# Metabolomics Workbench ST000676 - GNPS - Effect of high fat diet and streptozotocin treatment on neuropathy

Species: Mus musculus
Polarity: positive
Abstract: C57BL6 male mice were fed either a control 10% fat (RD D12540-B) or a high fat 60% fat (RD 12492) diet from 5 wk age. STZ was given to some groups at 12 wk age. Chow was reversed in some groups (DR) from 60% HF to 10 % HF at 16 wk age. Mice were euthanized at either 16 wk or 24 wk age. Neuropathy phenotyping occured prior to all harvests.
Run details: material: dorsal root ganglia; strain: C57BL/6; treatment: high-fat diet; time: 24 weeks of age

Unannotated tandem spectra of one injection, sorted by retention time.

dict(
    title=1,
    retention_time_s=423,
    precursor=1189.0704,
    mass_to_charge=[1189.0631, 1184.0601, 1183.7228, 1183.3835, 1178.0476, 1177.7235, 1173.7638, 1173.2664, 1120.6981, 1120.3627, 1087.6741, 993.6440, 937.1096, 289.1519],
    h=[6.9, 7.2, 100.0, 57.8, 8.4, 7.3, 6.1, 9.2, 28.1, 22.1, 5.8, 5.8, 6.3, 6.4]
)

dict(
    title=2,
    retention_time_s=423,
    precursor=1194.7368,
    mass_to_charge=[1189.3988, 1183.7214, 1183.3882, 1178.0409, 1173.7701, 1173.2559, 1139.7024, 1123.7394, 1120.6992, 1120.3661, 1087.6747, 1087.3423, 1050.2006, 289.1496],
    h=[8.6, 100.0, 54.3, 8.4, 7.5, 6.4, 6.9, 6.4, 38.5, 23.3, 10.6, 6.8, 6.5, 7.1]
)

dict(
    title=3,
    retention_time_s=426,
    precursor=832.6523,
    mass_to_charge=[832.6427, 774.6000, 649.5161, 184.0733],
    h=[15.6, 100.0, 5.6, 16.7]
)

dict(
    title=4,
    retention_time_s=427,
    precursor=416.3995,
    mass_to_charge=[416.4002, 340.3874, 339.3850, 338.3783, 58.0683],
    h=[97.9, 100.0, 25.5, 19.2, 5.6]
)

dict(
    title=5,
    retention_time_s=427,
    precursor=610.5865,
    mass_to_charge=[610.5885, 593.5125, 592.5667, 575.4964, 574.5541, 562.5563, 534.5280, 338.2758, 337.2714, 312.2650, 282.2798, 264.2691, 252.2684, 59.0630],
    h=[100.0, 2.2, 35.7, 7.3, 9.6, 3.4, 4.3, 2.4, 1.8, 2.2, 2.0, 14.4, 2.8, 17.7]
)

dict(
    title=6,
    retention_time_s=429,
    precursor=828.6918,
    mass_to_charge=[828.6843, 810.6778, 770.6059, 666.6414, 648.6302, 632.6332, 630.6174, 618.6194, 264.2687, 184.0735],
    h=[79.8, 100.0, 49.3, 5.9, 39.5, 5.7, 33.4, 4.2, 13.7, 6.9]
)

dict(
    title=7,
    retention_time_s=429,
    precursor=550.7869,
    mass_to_charge=[532.5215, 284.2935, 264.2656],
    h=[60.8, 100.0, 21.4]
)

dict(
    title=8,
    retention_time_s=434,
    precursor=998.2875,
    mass_to_charge=[998.2896, 963.2547, 519.1398, 503.1065, 445.1182, 429.0879, 415.0392, 371.1021, 355.0705, 341.0167, 297.0847, 281.0507, 266.9998, 223.0625],
    h=[100.0, 11.3, 1.9, 7.3, 11.2, 15.4, 1.2, 20.8, 18.8, 5.9, 1.4, 5.6, 2.3, 1.3]
)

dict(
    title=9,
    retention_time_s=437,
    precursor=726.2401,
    mass_to_charge=[683.5251, 585.5507, 585.5311, 585.4999, 584.5469, 582.5387, 579.5566, 546.5079, 390.2723, 388.2607, 339.2891, 337.2787, 95.0849],
    h=[11.5, 15.0, 46.3, 10.7, 8.5, 17.8, 6.4, 6.2, 26.7, 57.4, 100.0, 39.7, 4.3]
)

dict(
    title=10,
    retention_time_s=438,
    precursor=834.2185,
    mass_to_charge=[834.2202, 789.6242, 775.5828, 651.5936, 649.5985, 445.1236, 429.0870, 371.1027, 355.0717, 341.0149, 281.0508, 266.9999, 223.0629, 184.0753],
    h=[100.0, 4.6, 5.8, 4.4, 5.2, 16.9, 11.8, 26.0, 21.3, 8.6, 6.5, 3.8, 3.4, 2.7]
)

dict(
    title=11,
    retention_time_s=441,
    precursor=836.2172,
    mass_to_charge=[836.2168, 777.5348, 653.5485, 651.5281, 447.1169, 445.1200, 373.1015, 372.1044, 371.1027, 357.0639, 356.0692, 355.0699, 281.0518, 184.0732],
    h=[100.0, 5.9, 5.0, 5.2, 4.9, 3.8, 8.3, 5.6, 10.6, 5.6, 4.9, 9.2, 4.7, 4.8]
)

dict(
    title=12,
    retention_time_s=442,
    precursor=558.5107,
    mass_to_charge=[558.5059, 541.4779, 523.4673, 313.2771, 285.2434, 264.2669],
    h=[9.4, 5.9, 100.0, 27.7, 33.0, 19.4]
)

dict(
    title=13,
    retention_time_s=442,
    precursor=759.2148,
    mass_to_charge=[741.6353, 740.6297, 579.5744, 578.5798, 577.5800, 542.4613, 266.2769, 265.2714, 264.2690, 184.0729],
    h=[44.3, 40.7, 6.5, 17.8, 9.4, 4.8, 6.6, 13.7, 10.5, 100.0]
)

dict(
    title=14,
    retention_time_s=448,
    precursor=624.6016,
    mass_to_charge=[624.6069, 606.5829, 589.5353, 588.5665, 576.5699, 548.5515, 379.2910, 353.2725, 327.2487, 282.2745, 264.2700, 252.2652, 250.2512, 59.0634],
    h=[100.0, 58.5, 2.9, 19.9, 3.2, 2.8, 3.1, 5.3, 3.2, 3.7, 17.8, 4.0, 3.6, 7.8]
)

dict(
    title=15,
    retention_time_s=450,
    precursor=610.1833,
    mass_to_charge=[610.1841, 593.5119, 577.1227, 575.5025, 489.0542, 415.0361, 400.9834, 355.0703, 339.2894, 326.9655, 311.2580, 281.0497, 266.9988, 221.0838],
    h=[100.0, 6.3, 3.3, 49.2, 2.9, 5.6, 8.4, 63.7, 32.2, 2.8, 27.5, 13.1, 13.3, 12.9]
)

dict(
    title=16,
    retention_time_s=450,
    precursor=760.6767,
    mass_to_charge=[598.6057, 597.6019, 596.5988, 581.5514, 580.5950, 579.5910, 578.5880, 563.5411, 339.2899, 313.2744, 184.0731],
    h=[52.7, 19.9, 8.1, 65.0, 32.5, 12.2, 6.6, 100.0, 16.9, 50.2, 67.8]
)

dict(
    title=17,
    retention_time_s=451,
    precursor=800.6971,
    mass_to_charge=[782.6510, 638.6083, 620.5980, 602.5836, 184.0728],
    h=[5.8, 100.0, 60.0, 5.3, 23.8]
)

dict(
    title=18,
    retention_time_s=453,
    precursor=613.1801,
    mass_to_charge=[613.1831, 578.5143, 577.5077, 358.0672, 357.0677, 356.0700, 355.0727, 341.2987, 340.2924, 339.2786, 338.2784, 315.2816, 314.2756, 283.0481],
    h=[100.0, 16.7, 9.4, 11.8, 13.8, 11.7, 5.4, 3.4, 4.4, 4.6, 4.3, 4.3, 6.7, 3.3]
)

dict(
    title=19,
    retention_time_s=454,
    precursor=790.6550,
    mass_to_charge=[628.6049, 610.5930, 605.5516, 264.2688, 262.2531, 186.0778, 185.0761, 184.0732],
    h=[6.7, 11.2, 100.0, 9.7, 10.3, 5.8, 14.8, 47.9]
)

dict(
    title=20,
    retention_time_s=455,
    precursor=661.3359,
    mass_to_charge=[644.5342, 626.5219, 388.2978, 362.2809, 361.2720, 340.2916, 339.2896, 314.2755, 313.2703, 288.2398, 287.2366, 270.2311, 269.2273, 203.1791],
    h=[75.6, 33.6, 5.9, 19.9, 15.8, 100.0, 93.1, 9.5, 10.8, 12.7, 16.2, 8.3, 9.3, 7.9]
)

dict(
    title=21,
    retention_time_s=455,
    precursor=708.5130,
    mass_to_charge=[708.5118, 663.4560, 607.3912, 551.3280, 495.2662, 439.2021],
    h=[100.0, 62.9, 33.9, 23.5, 17.9, 4.0]
)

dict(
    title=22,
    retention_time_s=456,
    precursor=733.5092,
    mass_to_charge=[733.5128, 592.5681, 592.5450, 591.5500, 394.3052, 393.3001, 369.3313, 342.3060, 342.2924, 341.2963, 340.2939, 185.0754, 184.0725, 71.0623],
    h=[100.0, 1.4, 1.1, 0.9, 1.2, 1.6, 1.2, 0.7, 1.1, 1.8, 2.8, 0.8, 6.8, 11.7]
)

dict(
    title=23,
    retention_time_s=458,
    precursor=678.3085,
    mass_to_charge=[663.4529, 663.4294, 661.4704, 661.4352, 580.5757, 580.5464, 563.5287, 339.2897, 291.2412],
    h=[62.3, 100.0, 77.7, 41.4, 38.8, 67.2, 90.8, 14.8, 20.6]
)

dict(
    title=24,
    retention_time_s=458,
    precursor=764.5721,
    mass_to_charge=[764.5750, 663.4557, 607.3884, 551.3237, 495.2631, 184.0732, 102.1283],
    h=[100.0, 37.7, 12.6, 7.2, 4.5, 1.7, 14.5]
)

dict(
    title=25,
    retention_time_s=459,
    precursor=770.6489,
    mass_to_charge=[770.6431, 752.6410, 608.6025, 590.5891, 572.5815, 264.2686],
    h=[81.2, 100.0, 6.1, 44.5, 10.8, 20.1]
)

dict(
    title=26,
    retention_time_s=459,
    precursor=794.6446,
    mass_to_charge=[794.6350, 735.5545, 735.5324, 663.4588, 653.5674, 639.5618, 632.6061, 632.5885, 616.6204, 614.5883, 602.5941, 262.2536, 184.0756, 132.1388],
    h=[100.0, 0.9, 1.6, 1.1, 1.2, 1.0, 2.8, 1.8, 1.1, 10.2, 1.9, 5.1, 2.0, 12.4]
)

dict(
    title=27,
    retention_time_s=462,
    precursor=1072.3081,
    mass_to_charge=[1072.3030, 1037.2633, 730.5710, 665.4669, 577.1240, 519.1390, 503.1096, 445.1187, 429.0894, 371.1003, 355.0695, 341.0179, 281.0502, 266.9982],
    h=[100.0, 11.3, 0.9, 1.6, 1.5, 1.6, 4.9, 10.1, 11.5, 12.5, 15.7, 4.4, 4.6, 1.4]
)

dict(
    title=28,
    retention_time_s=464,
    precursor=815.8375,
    mass_to_charge=[813.0851, 797.6820, 186.0774, 185.0758, 184.0728, 124.9999],
    h=[6.9, 14.9, 20.1, 47.7, 100.0, 4.8]
)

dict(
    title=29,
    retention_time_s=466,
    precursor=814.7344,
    mass_to_charge=[812.0852, 796.6784, 652.6245, 185.0756, 184.0733, 125.0001],
    h=[9.6, 21.8, 5.2, 39.1, 100.0, 7.4]
)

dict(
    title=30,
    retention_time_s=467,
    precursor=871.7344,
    mass_to_charge=[871.7384, 813.6862, 184.0734],
    h=[17.2, 100.0, 14.4]
)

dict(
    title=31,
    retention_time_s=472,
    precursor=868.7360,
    mass_to_charge=[868.7330, 810.6821, 792.6714, 648.6266, 630.6183, 612.6064, 264.2685, 59.0629],
    h=[100.0, 11.4, 38.5, 2.7, 16.4, 4.1, 4.3, 3.5]
)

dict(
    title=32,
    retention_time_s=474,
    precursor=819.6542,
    mass_to_charge=[819.6645, 802.6746, 640.6237, 622.6122, 186.0775, 185.0759, 184.0726],
    h=[100.0, 53.0, 59.0, 25.9, 3.0, 3.7, 9.3]
)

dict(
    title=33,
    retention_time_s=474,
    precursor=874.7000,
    mass_to_charge=[816.6523, 689.6428],
    h=[28.8, 100.0]
)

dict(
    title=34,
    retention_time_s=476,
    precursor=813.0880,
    mass_to_charge=[795.6778, 794.6796, 753.5992, 650.6396, 632.6232, 631.6235, 630.6187, 614.6138, 265.2717, 264.2680, 184.0731],
    h=[11.4, 100.0, 4.8, 7.5, 38.2, 9.8, 4.6, 10.5, 10.4, 11.9, 93.5]
)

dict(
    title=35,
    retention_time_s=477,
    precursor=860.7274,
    mass_to_charge=[802.6851, 675.6288, 184.0729],
    h=[25.1, 100.0, 4.8]
)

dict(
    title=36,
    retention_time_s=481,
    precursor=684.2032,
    mass_to_charge=[684.2015, 489.0555, 429.0885, 400.9840, 355.0701, 341.0184, 295.1024, 281.0515, 266.9994, 221.0836, 207.0321, 147.0647],
    h=[100.0, 2.3, 51.8, 4.4, 22.9, 32.6, 2.8, 6.6, 5.1, 9.7, 5.5, 3.0]
)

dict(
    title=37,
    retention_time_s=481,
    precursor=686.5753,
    mass_to_charge=[686.5847, 431.0855, 430.0882, 429.0862, 357.0680, 356.0707, 355.0693, 343.0151, 342.0171, 341.3062, 341.0164, 266.9984, 221.0827, 207.0312],
    h=[33.7, 100.0, 37.0, 38.7, 29.6, 15.9, 24.4, 54.3, 30.3, 19.5, 41.3, 10.4, 16.1, 13.4]
)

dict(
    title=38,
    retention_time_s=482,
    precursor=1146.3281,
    mass_to_charge=[1146.3295, 1111.2913, 1095.2687, 577.1210, 519.1365, 503.1082, 445.1200, 429.0885, 371.1011, 355.0682, 341.0179, 281.0509, 266.9994, 221.0821],
    h=[100.0, 13.9, 1.3, 1.2, 1.9, 4.2, 11.1, 12.8, 14.1, 16.8, 4.5, 3.6, 1.5, 1.0]
)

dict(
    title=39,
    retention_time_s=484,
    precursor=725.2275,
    mass_to_charge=[725.2321, 707.5624, 666.5019, 665.4941, 665.4598, 664.4756, 643.5415, 643.5180, 627.5204, 609.3940, 608.4040, 553.3262, 496.2705, 59.0623],
    h=[100.0, 2.9, 2.8, 5.7, 31.2, 3.8, 9.5, 19.8, 5.5, 9.9, 5.4, 8.2, 7.3, 10.1]
)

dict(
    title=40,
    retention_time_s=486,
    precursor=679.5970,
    mass_to_charge=[662.5446, 661.6307, 621.6351, 602.5251, 574.4939, 573.4879, 408.3188, 407.3163, 382.3034, 381.3003, 380.2877, 379.2843, 264.2397, 59.0624],
    h=[29.0, 9.3, 7.4, 34.4, 100.0, 14.2, 85.0, 50.6, 74.5, 59.9, 43.6, 29.7, 5.6, 50.6]
)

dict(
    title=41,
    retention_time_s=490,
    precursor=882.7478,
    mass_to_charge=[882.7475, 824.7056, 824.6693, 822.7109, 822.5510, 812.6934, 806.6946, 662.6367, 644.6773, 644.6302, 626.6364, 276.2663, 184.0742, 59.0623],
    h=[100.0, 4.5, 0.9, 1.0, 0.8, 0.7, 11.6, 1.2, 1.0, 4.7, 1.1, 0.7, 4.4, 1.2]
)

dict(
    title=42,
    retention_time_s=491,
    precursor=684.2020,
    mass_to_charge=[684.2032, 429.0880, 400.9832, 355.0710, 341.0169, 295.1037, 281.0508, 266.9951, 221.0857, 207.0315, 147.0659],
    h=[100.0, 26.9, 2.5, 9.5, 16.8, 1.7, 2.9, 1.3, 4.3, 2.2, 1.4]
)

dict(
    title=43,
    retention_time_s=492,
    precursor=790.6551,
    mass_to_charge=[790.6654, 773.6291, 649.6071, 605.5494, 601.5215, 575.5067, 519.4012, 517.3887, 493.3911, 491.3752, 185.0773, 184.0722],
    h=[100.0, 1.9, 1.8, 15.3, 7.1, 3.2, 1.3, 5.1, 9.4, 10.5, 1.9, 14.3]
)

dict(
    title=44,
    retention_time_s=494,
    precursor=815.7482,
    mass_to_charge=[813.0944, 797.6903, 185.1677, 184.9615, 184.8564, 184.0725, 124.9999],
    h=[15.8, 33.6, 4.9, 6.2, 6.1, 100.0, 9.8]
)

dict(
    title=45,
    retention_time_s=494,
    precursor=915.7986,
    mass_to_charge=[915.7897, 857.6876, 856.6890, 828.6829, 815.6914, 810.6761, 648.6362, 630.6179, 424.4807, 354.4129, 184.0717, 88.1121],
    h=[100.0, 81.2, 9.5, 3.5, 9.2, 23.0, 8.7, 7.3, 3.4, 3.3, 8.1, 4.7]
)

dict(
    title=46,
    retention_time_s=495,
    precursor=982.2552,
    mass_to_charge=[982.2569, 595.1332, 519.1557, 519.1324, 503.1118, 445.1201, 429.0888, 371.1006, 355.0699, 341.0180, 297.0805, 281.0514, 266.9998, 223.0625],
    h=[100.0, 0.8, 1.0, 1.7, 1.7, 12.7, 7.7, 15.1, 16.0, 4.4, 1.7, 4.4, 2.2, 1.1]
)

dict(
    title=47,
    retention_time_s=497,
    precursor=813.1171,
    mass_to_charge=[795.6899, 794.6860, 650.6442, 633.6384, 632.6335, 616.6363, 615.6262, 614.6230, 282.2788, 265.2711, 264.2682],
    h=[40.5, 100.0, 9.3, 16.9, 62.6, 4.3, 5.1, 21.0, 5.4, 4.1, 39.8]
)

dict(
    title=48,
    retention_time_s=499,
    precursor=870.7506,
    mass_to_charge=[867.9225, 812.6973, 794.6860, 650.6432, 632.6340, 614.6227, 264.2687, 184.0730, 59.0633],
    h=[9.4, 29.7, 100.0, 7.3, 42.6, 11.5, 11.2, 75.4, 9.4]
)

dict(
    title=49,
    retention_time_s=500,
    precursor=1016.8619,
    mass_to_charge=[1016.8547, 509.5475, 508.5437, 354.4094],
    h=[100.0, 24.5, 25.4, 90.0]
)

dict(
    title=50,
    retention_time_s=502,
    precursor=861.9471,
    mass_to_charge=[861.9493, 676.6313, 354.4094],
    h=[32.6, 4.2, 100.0]
)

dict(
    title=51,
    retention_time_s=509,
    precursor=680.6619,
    mass_to_charge=[663.4542, 607.3901, 575.5037, 551.3265, 495.2646, 409.3314, 407.3152, 383.3150, 381.2990, 263.2381],
    h=[100.0, 32.0, 77.3, 21.5, 17.4, 13.9, 72.7, 51.8, 11.9, 4.4]
)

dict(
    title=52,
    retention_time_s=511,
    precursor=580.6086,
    mass_to_charge=[580.6076, 563.5661, 562.5807, 548.5765, 522.5600, 517.4879, 340.3593, 312.3289, 302.1436, 301.1423, 284.2898, 268.2976, 59.0621],
    h=[100.0, 3.1, 7.0, 4.4, 33.9, 1.5, 1.8, 1.8, 10.9, 10.1, 1.9, 5.8, 4.6]
)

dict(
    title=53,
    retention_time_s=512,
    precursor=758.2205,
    mass_to_charge=[758.2217, 741.2014, 503.1086, 429.0898, 415.0371, 355.0706, 341.0192, 326.9667, 295.1024, 281.0515, 266.9995, 221.0842, 207.0321, 147.0656],
    h=[100.0, 1.4, 24.7, 17.5, 10.6, 10.6, 14.8, 2.9, 1.8, 30.6, 1.7, 7.1, 3.2, 3.8]
)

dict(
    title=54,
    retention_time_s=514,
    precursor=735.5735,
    mass_to_charge=[735.5776, 718.5402, 700.5227, 648.6328, 630.6456, 630.6069, 339.2888, 313.2884, 308.2913, 282.2784, 262.2502, 185.0739, 184.0737, 88.1140],
    h=[100.0, 22.1, 1.8, 1.6, 1.6, 4.7, 25.8, 1.8, 2.0, 26.7, 1.5, 2.6, 15.2, 4.9]
)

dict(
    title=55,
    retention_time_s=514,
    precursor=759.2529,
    mass_to_charge=[504.1073, 503.1062, 430.0913, 429.0897, 416.0396, 415.0386, 356.0708, 355.0706, 342.0195, 341.0182, 282.0526, 281.0514, 221.0840, 147.0657],
    h=[87.1, 44.8, 50.2, 36.2, 28.3, 24.2, 24.6, 26.4, 40.5, 42.8, 68.2, 100.0, 25.5, 14.0]
)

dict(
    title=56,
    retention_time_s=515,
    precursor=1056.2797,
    mass_to_charge=[1056.2765, 519.1348, 503.1084, 445.1198, 429.0883, 415.0369, 371.1005, 355.0703, 341.0189, 297.0823, 281.0508, 266.9988, 223.0626],
    h=[100.0, 2.4, 1.8, 12.3, 9.0, 0.8, 18.2, 14.1, 4.5, 1.2, 3.5, 1.9, 0.8]
)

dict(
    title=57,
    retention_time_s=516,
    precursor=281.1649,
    mass_to_charge=[281.1643, 207.0908, 206.0891, 205.0854, 151.0288, 150.0264, 149.0234, 121.0270],
    h=[25.4, 16.7, 7.9, 4.7, 100.0, 79.5, 57.4, 4.3]
)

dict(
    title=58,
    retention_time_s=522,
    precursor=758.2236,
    mass_to_charge=[758.2212, 503.1075, 429.0862, 415.0364, 400.9831, 355.0694, 341.0164, 326.9655, 295.1003, 281.0498, 266.9985, 221.0830, 207.0311, 147.0651],
    h=[100.0, 12.6, 9.5, 5.5, 0.8, 5.4, 8.4, 1.4, 0.9, 18.0, 0.8, 3.6, 1.6, 2.0]
)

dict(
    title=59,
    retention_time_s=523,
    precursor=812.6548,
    mass_to_charge=[812.6598, 794.6845, 671.6324, 650.6429, 632.6296, 627.5270, 614.6205, 423.3802, 421.3666, 392.2899, 390.2760, 264.2678],
    h=[100.0, 50.9, 7.6, 4.2, 23.6, 3.0, 6.1, 9.7, 11.8, 4.9, 4.8, 10.8]
)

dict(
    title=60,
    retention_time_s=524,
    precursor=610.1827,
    mass_to_charge=[610.1836, 577.1241, 489.0415, 415.0361, 400.9783, 355.0685, 281.0488, 266.9997, 221.0837, 147.0662],
    h=[100.0, 3.8, 1.9, 5.0, 6.8, 46.7, 8.2, 8.1, 9.3, 2.0]
)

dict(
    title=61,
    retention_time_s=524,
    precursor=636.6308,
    mass_to_charge=[636.6369, 618.6176, 600.6096, 578.6134, 282.2777, 264.2692, 250.2538],
    h=[50.5, 100.0, 7.3, 5.2, 4.5, 29.3, 4.7]
)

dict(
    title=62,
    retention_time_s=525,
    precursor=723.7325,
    mass_to_charge=[723.7244, 706.5063, 705.6820, 663.4572, 636.6276, 622.6549, 607.3929, 604.5222, 580.3549, 551.3363, 551.3052, 495.2686, 424.3444, 59.0625],
    h=[24.1, 61.1, 5.7, 100.0, 4.7, 4.2, 23.8, 8.4, 4.6, 10.9, 4.8, 13.1, 5.2, 6.2]
)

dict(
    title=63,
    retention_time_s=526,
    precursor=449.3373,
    mass_to_charge=[449.3398, 59.0628],
    h=[100.0, 43.4]
)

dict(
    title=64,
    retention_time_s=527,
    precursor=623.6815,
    mass_to_charge=[623.6809, 536.5766, 88.1131],
    h=[29.1, 100.0, 13.0]
)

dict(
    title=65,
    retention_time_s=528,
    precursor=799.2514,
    mass_to_charge=[799.2466, 781.6746, 781.6441, 764.7251, 764.6997, 536.5735, 520.5794, 264.2687, 184.0715, 59.0712, 59.0615],
    h=[100.0, 4.6, 1.5, 1.5, 3.1, 2.6, 11.3, 1.8, 3.4, 1.3, 7.6]
)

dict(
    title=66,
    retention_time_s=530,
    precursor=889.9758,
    mass_to_charge=[889.9807, 854.7388, 831.6630, 704.6659, 690.6533, 689.6475, 354.4102],
    h=[33.2, 5.3, 8.2, 8.2, 15.1, 4.3, 100.0]
)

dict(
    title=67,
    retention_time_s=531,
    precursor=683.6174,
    mass_to_charge=[666.4608, 578.5182, 577.5421, 577.5089, 410.3309, 409.3293, 384.3147, 383.3158, 382.3027],
    h=[8.8, 100.0, 4.7, 9.5, 71.1, 41.5, 31.0, 31.6, 4.0]
)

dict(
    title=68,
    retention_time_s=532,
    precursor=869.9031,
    mass_to_charge=[866.9784, 866.6572, 847.7057, 845.7437, 844.6904, 835.6444, 826.5980, 826.5592, 810.6067, 764.7053, 686.6320, 686.6044, 684.5938, 184.0723],
    h=[7.5, 26.1, 8.7, 8.4, 28.2, 6.5, 7.4, 9.5, 43.3, 100.0, 7.7, 20.0, 7.7, 47.4]
)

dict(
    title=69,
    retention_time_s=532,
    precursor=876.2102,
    mass_to_charge=[876.2208, 873.7081, 872.9186, 872.7097, 691.6497, 690.6489, 689.6456, 186.0787, 185.0748, 184.0729, 125.0014],
    h=[11.4, 14.1, 4.9, 14.2, 36.1, 33.9, 9.7, 20.7, 37.9, 100.0, 4.3]
)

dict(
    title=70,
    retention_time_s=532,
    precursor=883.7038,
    mass_to_charge=[883.7009, 873.7132, 872.7108, 835.6188, 711.6219, 184.0734],
    h=[26.3, 9.6, 100.0, 13.0, 7.9, 11.5]
)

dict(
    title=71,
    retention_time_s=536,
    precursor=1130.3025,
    mass_to_charge=[1130.2953, 1032.9218, 593.1553, 519.1385, 503.1070, 445.1202, 429.0885, 371.1010, 355.0697, 341.0180, 297.0835, 281.0500, 266.9977],
    h=[100.0, 0.8, 0.7, 2.3, 1.7, 10.5, 7.7, 15.1, 11.9, 3.7, 0.7, 2.9, 1.3]
)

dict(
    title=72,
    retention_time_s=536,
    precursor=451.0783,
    mass_to_charge=[391.0043, 88.1128, 59.0666, 59.0619],
    h=[100.0, 5.9, 9.7, 36.4]
)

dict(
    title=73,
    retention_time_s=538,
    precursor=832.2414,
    mass_to_charge=[832.2404, 815.2163, 691.6511, 690.6483, 577.1234, 503.1069, 429.0889, 415.0356, 355.0702, 341.0176, 281.0514, 266.9990, 221.0840, 207.0320],
    h=[100.0, 2.2, 5.2, 3.3, 4.2, 7.7, 8.3, 5.7, 40.9, 5.8, 15.3, 3.1, 8.4, 2.1]
)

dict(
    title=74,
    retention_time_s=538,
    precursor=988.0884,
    mass_to_charge=[988.0903, 872.7114, 452.5188],
    h=[21.9, 35.3, 100.0]
)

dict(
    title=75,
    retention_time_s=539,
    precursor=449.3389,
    mass_to_charge=[449.3358, 321.2164, 59.0628],
    h=[100.0, 2.1, 49.6]
)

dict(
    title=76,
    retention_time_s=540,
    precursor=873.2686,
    mass_to_charge=[873.2684, 870.9225, 185.0756, 184.0728, 124.9994],
    h=[18.4, 8.8, 18.5, 100.0, 4.8]
)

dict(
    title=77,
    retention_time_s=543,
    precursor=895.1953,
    mass_to_charge=[895.1957, 836.6223, 835.6191, 712.6324, 711.6265, 690.6465, 689.6444, 146.9810],
    h=[39.1, 66.8, 100.0, 33.4, 75.9, 9.1, 22.6, 10.0]
)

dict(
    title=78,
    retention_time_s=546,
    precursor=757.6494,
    mass_to_charge=[757.6503, 697.4570, 623.5196, 503.1067, 479.5391, 478.5314, 429.1081, 429.0830, 415.0395, 355.0749, 341.0166, 281.0523, 221.0867, 59.0622],
    h=[100.0, 1.9, 2.5, 6.2, 13.1, 4.0, 1.6, 3.6, 1.9, 2.7, 4.1, 9.0, 1.7, 4.6]
)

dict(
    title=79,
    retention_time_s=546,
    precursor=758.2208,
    mass_to_charge=[758.2230, 741.1920, 503.1093, 429.0871, 415.0375, 355.0701, 341.0158, 326.9668, 295.1044, 281.0506, 221.0832, 207.0315, 184.0732, 147.0651],
    h=[100.0, 0.8, 13.2, 8.6, 5.1, 5.2, 7.9, 1.4, 0.7, 16.2, 3.3, 1.5, 1.7, 1.5]
)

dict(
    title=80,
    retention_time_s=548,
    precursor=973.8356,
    mass_to_charge=[886.7280, 872.7051, 184.0725],
    h=[100.0, 82.3, 8.5]
)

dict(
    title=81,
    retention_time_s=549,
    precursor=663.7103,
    mass_to_charge=[663.7036, 607.3906, 576.6091, 551.3293, 495.2701, 439.2058, 383.1401, 88.1131],
    h=[48.3, 100.0, 61.0, 69.8, 75.9, 19.1, 8.0, 5.4]
)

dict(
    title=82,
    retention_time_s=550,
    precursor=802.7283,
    mass_to_charge=[784.6552, 759.5562, 687.6373, 687.6027, 661.6155, 640.6221, 622.6099, 604.6125, 413.2595, 412.4495, 392.3014, 339.2832, 184.0755, 139.1219],
    h=[16.0, 7.4, 68.8, 4.9, 76.7, 44.5, 19.9, 5.6, 10.1, 100.0, 5.3, 4.9, 44.9, 5.0]
)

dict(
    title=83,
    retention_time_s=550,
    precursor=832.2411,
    mass_to_charge=[832.2415, 691.6556, 577.1272, 503.1064, 429.0868, 415.0376, 400.9815, 355.0699, 341.0185, 281.0516, 266.9965, 221.0835, 207.0303, 184.0729],
    h=[100.0, 1.5, 2.4, 5.5, 5.2, 3.3, 1.2, 27.2, 3.4, 9.5, 2.2, 5.1, 1.1, 1.2]
)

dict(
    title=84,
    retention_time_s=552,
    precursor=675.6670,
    mass_to_charge=[675.6658, 658.6397, 642.6680, 642.2911, 642.0895, 640.6286, 360.3517],
    h=[9.8, 7.4, 16.6, 7.4, 4.1, 100.0, 35.4]
)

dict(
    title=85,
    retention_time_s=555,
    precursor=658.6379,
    mass_to_charge=[658.6438, 640.6307, 360.3528],
    h=[12.7, 100.0, 16.1]
)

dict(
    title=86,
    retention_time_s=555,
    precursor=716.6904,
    mass_to_charge=[716.6937, 699.6454, 699.6005, 698.6027, 639.6248, 609.2507, 601.5381, 601.5134, 575.4670, 438.5075, 378.2834, 339.2908, 326.3861, 59.0619],
    h=[100.0, 0.7, 8.6, 1.3, 1.2, 0.7, 0.6, 1.6, 1.0, 0.8, 0.6, 1.5, 1.0, 13.7]
)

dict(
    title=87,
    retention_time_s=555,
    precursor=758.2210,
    mass_to_charge=[758.2242, 503.1085, 429.0902, 415.0396, 355.0707, 341.0190, 326.9690, 295.1035, 281.0521, 267.0000, 221.0833, 207.0340, 147.0645],
    h=[100.0, 13.6, 9.4, 5.2, 5.2, 8.0, 1.7, 1.1, 18.2, 0.7, 3.3, 1.5, 1.7]
)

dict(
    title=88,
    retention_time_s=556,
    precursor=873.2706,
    mass_to_charge=[873.2675, 688.6295, 185.0752, 184.0728],
    h=[57.3, 8.4, 9.9, 100.0]
)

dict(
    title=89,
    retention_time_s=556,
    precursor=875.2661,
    mass_to_charge=[875.2662, 690.6479, 689.6448, 185.0737, 184.0719],
    h=[73.9, 100.0, 28.1, 6.1, 39.0]
)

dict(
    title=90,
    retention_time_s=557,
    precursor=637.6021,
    mass_to_charge=[619.6583, 564.6064, 550.5818, 549.5839, 369.3920, 368.3892, 287.3141, 286.3107, 269.3040, 268.3005, 88.1120],
    h=[100.0, 52.0, 50.7, 6.6, 15.5, 14.5, 4.5, 7.2, 29.8, 40.5, 5.4]
)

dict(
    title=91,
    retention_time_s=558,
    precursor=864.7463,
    mass_to_charge=[864.7334, 847.7479, 829.7238, 782.5562, 603.5284, 593.5077, 591.4987, 586.5880, 577.5179, 575.5050, 573.4828, 551.5117, 547.4678, 301.1436],
    h=[100.0, 3.3, 8.6, 2.4, 3.0, 2.1, 13.2, 12.2, 8.8, 6.9, 4.4, 3.2, 2.8, 10.1]
)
